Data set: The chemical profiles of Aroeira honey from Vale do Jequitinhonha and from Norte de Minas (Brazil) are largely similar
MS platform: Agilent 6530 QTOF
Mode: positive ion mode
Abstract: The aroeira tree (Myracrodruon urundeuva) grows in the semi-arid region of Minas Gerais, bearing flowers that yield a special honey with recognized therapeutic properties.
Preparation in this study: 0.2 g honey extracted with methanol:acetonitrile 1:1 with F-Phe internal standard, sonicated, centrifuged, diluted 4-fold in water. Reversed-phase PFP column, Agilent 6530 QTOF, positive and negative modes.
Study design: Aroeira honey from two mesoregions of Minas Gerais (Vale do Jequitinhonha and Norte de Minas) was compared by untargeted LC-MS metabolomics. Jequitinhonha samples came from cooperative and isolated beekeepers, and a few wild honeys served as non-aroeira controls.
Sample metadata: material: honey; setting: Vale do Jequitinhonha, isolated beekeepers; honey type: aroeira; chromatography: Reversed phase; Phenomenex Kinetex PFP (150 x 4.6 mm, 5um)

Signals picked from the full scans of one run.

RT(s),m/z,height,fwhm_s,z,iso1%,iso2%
396,133.084,1.6e3,12,-,-,-
396,711.193,1.1e3,8,-,-,-
396,112.040,1.0e3,11,-,-,-
396,391.285,2.2e3,8,-,-,-
396,230.078,1.6e3,7,-,-,-
396,250.106,1.5e3,7,-,-,-
396,314.101,1.4e3,5,-,-,-
396,268.118,1.3e3,6,-,-,-
396,333.112,1.2e3,14,-,-,-
396,135.092,1.2e3,4,-,-,-
396,262.107,1.1e3,7,-,-,-
396,480.036,1.1e3,12,-,-,-
397,382.058,2.5e3,12,-,-,-
397,470.165,1.4e3,4,-,-,-
397,292.026,1.2e3,8,-,-,-
397,320.111,1.1e3,5,-,-,-
397,677.241,1.1e3,11,-,-,-
397,321.099,9.7e2,4,-,-,-
397,260.078,9.7e2,8,-,-,-
397,528.144,2.5e3,8,-,-,-
397,204.103,1.6e3,6,-,-,-
397,264.055,1.4e3,13,-,-,-
397,529.153,1.4e3,4,1,42,-
397,544.110,1.1e3,6,-,-,-
397,723.192,9.4e2,5,-,-,-
398,353.134,2.1e3,6,-,-,-
398,694.220,1.8e3,11,-,-,-
398,257.980,1.3e3,5,-,-,-
398,387.160,1.3e3,5,-,-,-
398,454.172,1.2e3,10,-,-,-
398,375.124,1.1e3,3,-,-,-
398,420.035,9.8e2,13,-,-,-
398,201.062,9.8e2,3,-,-,-
398,572.140,9.8e2,3,-,-,-
398,752.146,9.3e2,11,-,-,-
398,188.069,3.5e3,4,-,-,-
398,255.984,2.7e3,4,-,-,-
398,518.212,2.2e3,3,1,46,-
398,391.096,2.1e3,4,-,-,-
398,515.187,1.8e3,5,-,-,-
398,553.147,1.5e3,6,-,-,-
398,317.985,1.4e3,6,-,-,-
398,373.107,1.3e3,14,-,-,-
398,467.087,1.2e3,4,-,-,-
398,101.040,1.1e3,6,-,-,-
398,517.185,1.1e3,4,-,-,-
398,554.147,1.1e3,4,-,-,-
398,679.234,1.0e3,4,-,-,-
398,453.102,9.4e2,5,-,-,-
399,148.075,3.5e3,6,-,-,-
399,367.097,3.3e3,11,-,-,-
399,520.203,3.2e3,3,1,34,-
399,539.161,2.1e3,3,-,-,-
399,385.087,1.9e3,4,-,-,-
399,701.213,1.7e3,6,1,39,-
399,250.040,1.7e3,5,-,-,-
399,499.165,1.5e3,4,1,42,-
399,855.270,1.3e3,6,-,-,-
399,407.069,1.1e3,4,-,-,-
399,556.176,1.1e3,4,-,-,-
399,368.095,2.3e3,9,-,-,-
399,117.058,1.5e3,7,-,-,-
399,293.174,1.2e3,10,-,-,-
399,321.095,1.2e3,3,-,-,-
399,354.136,9.3e2,6,-,-,-
400,299.114,3.1e3,5,1,22,-
400,202.094,2.7e3,4,-,-,-
400,339.106,1.7e3,9,-,-,-
400,104.104,1.2e3,7,-,-,-
400,392.098,9.4e2,6,-,-,-
400,266.129,1.3e3,15,-,-,-
400,405.174,1.2e3,7,-,-,-
401,433.120,1.2e3,3,-,-,-
401,342.108,1.7e3,2,-,-,-
401,312.235,1.2e3,6,-,-,-
401,156.078,1.2e3,6,-,-,-
401,309.123,1.0e3,3,-,-,-
402,153.139,1.2e3,9,-,-,-
403,136.074,1.0e3,4,-,-,-
403,401.191,1.9e3,10,1,35,-
403,234.149,1.7e3,14,-,-,-
404,365.106,2.6e3,11,-,-,-
404,129.103,1.2e3,9,-,-,-
404,220.118,2.7e3,5,-,-,-
404,210.111,1.1e3,5,-,-,-
405,202.108,1.7e3,3,-,-,-
405,329.205,1.3e3,2,-,-,-
405,132.101,1.5e3,17,-,-,-
405,349.178,1.1e3,6,-,-,-
405,333.108,1.0e3,11,-,-,-
405,184.098,9.8e2,4,-,-,-
406,134.892,1.7e3,6,-,-,-
406,175.919,1.3e3,38,-,-,-
406,218.932,1.1e3,5,-,-,-
406,166.961,1.3e3,12,-,-,-
406,123.117,1.1e3,12,-,-,-
406,244.102,1.0e3,6,-,-,-
407,393.203,3.3e3,4,1,28,-
407,309.126,1.3e3,4,-,-,-
407,102.945,1.0e3,17,-,-,-
407,178.122,1.3e3,9,-,-,-
407,313.175,9.5e2,4,-,-,-
408,382.148,1.5e3,20,-,-,-
408,338.344,1.1e3,4,-,-,-
408,162.130,1.5e3,17,-,-,-
408,247.145,9.9e2,3,-,-,-
408,218.113,9.9e2,8,-,-,-
409,428.189,1.3e3,2,-,-,-
409,152.071,1.0e3,5,-,-,-
409,409.162,1.5e3,6,-,-,-
409,141.958,1.2e3,16,-,-,-
409,180.101,1.1e3,7,-,-,-
410,121.029,2.4e3,22,-,-,-
410,120.954,2.1e3,77,-,-,-
410,233.140,1.1e3,7,-,-,-
410,156.076,2.4e3,5,-,-,-
410,129.101,1.3e3,13,-,-,-
411,274.119,3.3e3,4,1,18,-
411,256.108,2.3e3,5,-,-,-
411,138.964,2.0e3,8,-,-,-
411,258.121,1.7e3,3,-,-,-
411,342.105,2.3e3,4,-,-,-
411,315.157,1.4e3,13,-,-,-
411,120.909,1.1e3,6,-,-,-
411,157.082,1.1e3,6,-,-,-
411,114.065,1.0e3,7,-,-,-
412,501.158,3.0e3,4,1,35,-
412,140.956,1.4e3,13,-,-,-
412,127.040,1.2e3,8,-,-,-
412,157.076,1.1e3,6,-,-,-
412,309.125,1.1e3,9,-,-,-
412,160.110,9.7e2,14,-,-,-
412,173.108,2.2e3,4,-,-,-
412,148.074,1.7e3,5,-,-,-
412,100.933,1.7e3,65,-,-,-
413,122.969,1.3e3,20,-,-,-
413,144.102,1.3e3,11,-,-,-
413,134.061,1.0e3,6,-,-,-
413,218.109,9.8e2,10,-,-,-
413,221.093,2.2e3,13,-,-,-
413,150.112,1.6e3,13,-,-,-
413,152.981,1.6e3,24,-,-,-
413,262.108,1.2e3,8,-,-,-
413,162.089,1.1e3,6,-,-,-
413,131.069,1.1e3,9,-,-,-
413,127.073,9.9e2,18,-,-,-
414,298.129,3.5e3,7,-,-,-
414,132.044,3.5e3,7,-,-,-
414,234.113,1.4e3,5,-,-,-
414,248.131,1.1e3,5,-,-,-
414,176.108,1.0e3,4,-,-,-
414,142.948,9.6e2,5,-,-,-
415,240.943,3.1e3,489,-,-,-
415,367.152,2.3e3,5,-,-,-
415,141.003,1.8e3,39,-,-,-
415,136.075,2.4e3,5,-,-,-
415,174.056,1.1e3,4,-,-,-
415,333.108,1.0e3,8,-,-,-
416,159.063,1.1e3,5,-,-,-
416,446.798,1.2e3,7,-,-,-
416,122.057,1.1e3,4,-,-,-
417,174.991,1.1e3,9,-,-,-
417,543.184,1.6e3,5,1,41,-
417,339.156,1.3e3,6,-,-,-
417,177.102,1.1e3,3,-,-,-
418,349.178,2.1e3,4,-,-,-
418,241.945,1.9e3,6,-,-,-
418,204.103,1.1e3,4,-,-,-
418,273.185,1.0e3,6,-,-,-
419,229.133,1.6e3,5,-,-,-
419,146.060,2.5e3,5,-,-,-
419,121.029,2.2e3,15,-,-,-
419,337.140,1.6e3,9,-,-,-
420,123.118,1.0e3,7,-,-,-
420,244.942,1.9e3,51,-,-,-
420,382.151,1.3e3,4,-,-,-
420,134.097,1.1e3,6,-,-,-
420,236.129,1.1e3,8,-,-,-
420,145.123,9.3e2,4,-,-,-
421,294.133,1.6e3,10,-,-,-
421,114.067,1.3e3,11,-,-,-
421,223.064,1.0e3,17,-,-,-
421,333.141,1.0e3,3,-,-,-
421,111.044,9.5e2,20,-,-,-
422,122.965,1.6e3,4,-,-,-
422,185.110,1.1e3,7,-,-,-
422,227.124,1.0e3,5,-,-,-
422,326.160,3.2e3,4,-,-,-
422,224.092,1.0e3,12,-,-,-
422,312.231,9.5e2,8,-,-,-
423,264.122,1.6e3,5,-,-,-
423,393.298,1.2e3,37,-,-,-
423,308.148,1.2e3,3,-,-,-
423,446.795,1.0e3,3,-,-,-
423,258.123,1.9e3,4,-,-,-
423,206.117,1.6e3,9,-,-,-
423,105.033,1.1e3,21,-,-,-
424,265.021,1.3e3,9,-,-,-
424,233.136,1.3e3,15,-,-,-
424,252.121,1.1e3,4,-,-,-
